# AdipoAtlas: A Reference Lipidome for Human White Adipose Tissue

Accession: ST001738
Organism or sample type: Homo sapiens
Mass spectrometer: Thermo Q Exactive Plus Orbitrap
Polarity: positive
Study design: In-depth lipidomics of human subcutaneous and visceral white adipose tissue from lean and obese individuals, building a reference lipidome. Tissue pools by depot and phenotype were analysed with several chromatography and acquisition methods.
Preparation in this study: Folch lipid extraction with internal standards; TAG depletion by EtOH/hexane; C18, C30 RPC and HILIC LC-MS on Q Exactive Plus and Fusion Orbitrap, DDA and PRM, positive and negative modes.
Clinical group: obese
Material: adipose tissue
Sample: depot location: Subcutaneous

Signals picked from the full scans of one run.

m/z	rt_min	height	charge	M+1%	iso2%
236.072	0.89	5.0e5	-	-	-
342.080	0.90	3.0e6	1	19	31
786.521	0.90	2.2e6	-	-	-
207.149	0.90	1.7e6	-	-	-
386.238	0.90	1.6e6	-	-	-
323.170	0.90	1.5e6	-	-	-
177.112	0.90	1.4e6	-	-	-
279.144	0.90	1.3e6	-	-	-
395.220	0.90	9.3e5	-	-	-
327.083	0.90	8.2e5	-	-	-
692.494	0.90	6.3e5	-	-	-
154.123	0.90	6.2e5	-	-	-
573.441	0.90	5.8e5	-	-	-
296.170	0.90	5.6e5	-	-	-
586.453	0.91	2.3e6	1	35	-
299.258	0.91	1.7e6	1	27	-
620.437	0.91	1.7e6	-	-	-
293.091	0.91	1.4e6	-	-	-
288.150	0.91	1.2e6	-	-	-
195.138	0.91	1.0e6	-	-	-
687.508	0.91	9.2e5	-	-	-
814.552	0.91	9.0e5	-	-	-
325.237	0.91	7.3e5	-	-	-
389.276	0.91	6.3e5	-	-	-
195.118	0.91	6.1e5	-	-	-
728.588	0.91	5.6e5	-	-	-
738.430	0.91	5.6e5	-	-	-
788.609	0.91	5.4e5	-	-	-
284.258	0.91	5.3e5	-	-	-
397.216	0.91	5.1e5	-	-	-
740.290	0.91	4.8e5	-	-	-
500.270	0.91	4.6e5	-	-	-
153.066	0.92	1.5e6	-	-	-
314.217	0.92	1.3e6	-	-	-
572.437	0.93	1.7e6	-	-	-
664.463	0.93	7.1e5	-	-	-
758.562	0.93	5.9e5	-	-	-
731.535	0.93	4.9e5	-	-	-
155.118	0.95	8.3e5	-	-	-
161.082	0.95	1.6e6	-	-	-
179.093	0.95	1.1e6	-	-	-
175.098	0.95	1.1e6	-	-	-
204.125	0.95	8.4e5	-	-	-
152.082	0.95	6.2e5	-	-	-
188.093	0.95	4.9e5	-	-	-
683.434	0.96	8.4e5	-	-	-
181.145	0.96	5.6e5	-	-	-
208.156	0.96	4.8e5	-	-	-
233.150	0.96	4.7e5	-	-	-
218.007	0.97	8.1e5	-	-	-
425.335	0.97	6.9e5	-	-	-
438.306	0.97	6.3e5	-	-	-
200.034	0.97	5.5e5	-	-	-
359.191	0.98	3.3e6	-	-	-
644.494	0.98	2.7e6	1	33	-
658.510	0.98	2.5e6	1	37	-
284.207	0.98	2.3e6	1	14	-
279.232	0.98	2.0e6	1	24	-
830.547	0.98	1.7e6	1	46	-
424.291	0.98	1.6e6	2	44	-
630.479	0.98	1.5e6	1	36	-
730.531	0.98	1.4e6	-	-	-
277.105	0.98	1.4e6	-	-	-
167.091	0.98	1.4e6	-	-	-
444.280	0.98	1.3e6	1	22	-
295.227	0.98	1.3e6	1	25	-
367.196	0.98	1.2e6	1	19	-
616.463	0.98	1.1e6	-	-	-
430.265	0.98	8.6e5	-	-	-
787.524	0.98	8.5e5	-	-	-
271.227	0.98	8.3e5	-	-	-
159.008	0.98	8.2e5	-	-	-
447.348	0.98	7.6e5	2	47	-
337.117	0.98	7.3e5	-	-	-
297.111	0.98	6.8e5	-	-	-
277.216	0.98	6.3e5	-	-	-
460.821	0.98	6.3e5	-	-	-
672.526	0.98	6.1e5	-	-	-
433.302	0.98	6.1e5	-	-	-
858.579	0.98	5.8e5	1	47	-
708.489	0.98	5.1e5	-	-	-
176.981	0.98	4.6e5	-	-	-
235.169	0.98	4.5e5	-	-	-
689.524	1.01	6.9e5	-	-	-
239.143	1.01	4.8e5	-	-	-
235.169	1.01	4.6e5	-	-	-
239.128	1.01	8.7e5	-	-	-
703.540	1.01	5.8e5	-	-	-
225.133	1.01	5.5e5	-	-	-
340.197	1.02	1.5e6	1	16	-
474.335	1.02	6.0e5	2	54	-
469.361	1.02	5.3e5	2	55	-
488.307	1.02	5.0e5	-	-	-
197.038	1.03	1.0e6	-	-	-
177.102	1.03	9.0e5	-	-	-
315.196	1.03	4.5e5	-	-	-
460.319	1.04	1.2e6	-	-	-
688.521	1.05	1.7e6	-	-	-
158.093	1.05	7.7e5	-	-	-
177.114	1.06	8.8e5	-	-	-
775.562	1.06	5.2e5	-	-	-
153.114	1.07	2.7e6	1	10	-
165.114	1.07	2.3e6	1	12	-
167.129	1.07	1.5e6	-	-	-
192.125	1.07	1.3e6	-	-	-
161.082	1.07	1.2e6	-	-	-
165.077	1.07	1.1e6	-	-	-
179.093	1.07	9.7e5	-	-	-
175.098	1.07	9.0e5	-	-	-
179.129	1.07	8.2e5	-	-	-
152.082	1.07	7.1e5	-	-	-
150.103	1.07	7.0e5	-	-	-
194.140	1.07	7.0e5	-	-	-
206.140	1.07	6.8e5	-	-	-
152.118	1.07	6.4e5	-	-	-
233.151	1.07	4.6e5	-	-	-
158.027	1.08	2.9e6	-	-	-
155.129	1.08	9.4e5	-	-	-
169.145	1.08	6.7e5	-	-	-
328.233	1.08	2.0e6	-	-	-
732.547	1.08	1.8e6	1	47	-
874.574	1.08	1.6e6	1	39	12
702.536	1.08	1.6e6	-	-	-
173.079	1.08	1.4e6	-	-	-
746.562	1.08	1.3e6	1	47	-
433.205	1.08	1.2e6	-	-	-
389.178	1.08	1.1e6	-	-	-
774.557	1.08	1.1e6	-	-	-
764.543	1.08	9.6e5	1	44	-
358.244	1.08	9.2e5	-	-	-
660.490	1.08	9.0e5	1	27	-
674.505	1.08	8.9e5	-	-	-
192.160	1.08	7.2e5	-	-	-
268.106	1.08	7.0e5	-	-	-
828.544	1.08	6.8e5	-	-	-
766.558	1.08	4.6e5	-	-	-
215.089	1.08	4.5e5	-	-	-
766.531	1.09	3.5e6	1	48	10
460.276	1.09	2.3e6	1	24	-
184.108	1.09	1.6e6	-	-	-
742.561	1.09	1.5e6	1	45	-
446.806	1.09	1.5e6	-	-	-
818.584	1.09	9.2e5	1	45	-
288.253	1.09	7.5e5	-	-	-
496.348	1.09	6.7e5	2	52	-
411.223	1.09	6.4e5	-	-	-
718.531	1.09	5.1e5	-	-	-
474.291	1.09	4.6e5	-	-	-
902.605	1.09	4.6e5	1	63	-
477.329	1.09	4.4e5	-	-	-
177.114	1.11	7.3e5	-	-	-
192.125	1.13	1.1e6	-	-	-
446.304	1.14	3.0e6	1	13	-
790.553	1.14	1.9e6	1	49	11
414.296	1.14	1.3e6	-	-	-
404.293	1.14	8.6e5	2	33	-
439.351	1.14	7.3e5	-	-	-
776.574	1.14	6.2e5	1	37	-
788.552	1.14	6.2e5	1	55	-
255.064	1.14	5.2e5	-	-	-
491.374	1.14	5.1e5	2	57	-
482.333	1.15	1.6e6	2	58	-
862.626	1.15	1.1e6	1	57	-
358.202	1.15	1.0e6	1	25	-
402.270	1.15	5.4e5	-	-	-
438.343	1.15	4.7e5	-	-	-
810.558	1.16	1.4e6	1	41	13
158.154	1.16	1.3e6	-	-	-
384.223	1.17	3.3e6	1	20	-
246.207	1.17	3.0e6	-	-	-
230.129	1.17	2.0e6	1	13	-
397.304	1.17	1.5e6	2	36	-
404.311	1.17	7.9e5	2	40	-
414.798	1.17	6.4e5	-	-	-
425.335	1.17	4.8e5	2	79	-
468.972	1.17	4.7e5	3	63	-
440.322	1.18	1.1e6	2	41	-
504.302	1.18	1.1e6	-	-	-
568.458	1.18	9.3e5	1	35	-
918.600	1.18	6.0e5	1	51	-
454.338	1.18	5.5e5	-	-	-
540.427	1.19	1.5e6	1	40	-
328.212	1.19	6.2e5	-	-	-
269.211	1.19	6.2e5	-	-	-
165.077	1.20	1.4e6	-	-	-
313.238	1.21	4.8e5	-	-	-
166.098	1.23	5.9e5	-	-	-
426.306	1.24	2.6e6	-	-	-
185.117	1.24	2.0e6	-	-	-
228.179	1.24	1.4e6	-	-	-
159.028	1.24	1.2e6	-	-	-
272.222	1.24	1.1e6	-	-	-
273.084	1.24	9.5e5	-	-	-
207.099	1.24	8.0e5	-	-	-
261.017	1.24	6.9e5	-	-	-
358.368	1.24	5.1e5	-	-	-
436.329	1.24	4.9e5	-	-	-
213.017	1.24	4.6e5	-	-	-
204.125	1.27	7.1e5	-	-	-
269.175	1.27	4.9e5	-	-	-
